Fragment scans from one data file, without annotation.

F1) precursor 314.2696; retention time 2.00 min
314.2696/10000

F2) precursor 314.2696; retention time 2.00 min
314.2675/1166
296.2677/1149
296.2625/1078
296.2568/4851
278.2617/889
278.2542/906
278.2475/3052
266.2505/1626
266.2447/1232
264.2312/927
253.2381/798
252.2574/717
252.2446/3406
252.2377/2467
252.2311/10000
250.2189/1801
212.1998/3086
107.0869/1370
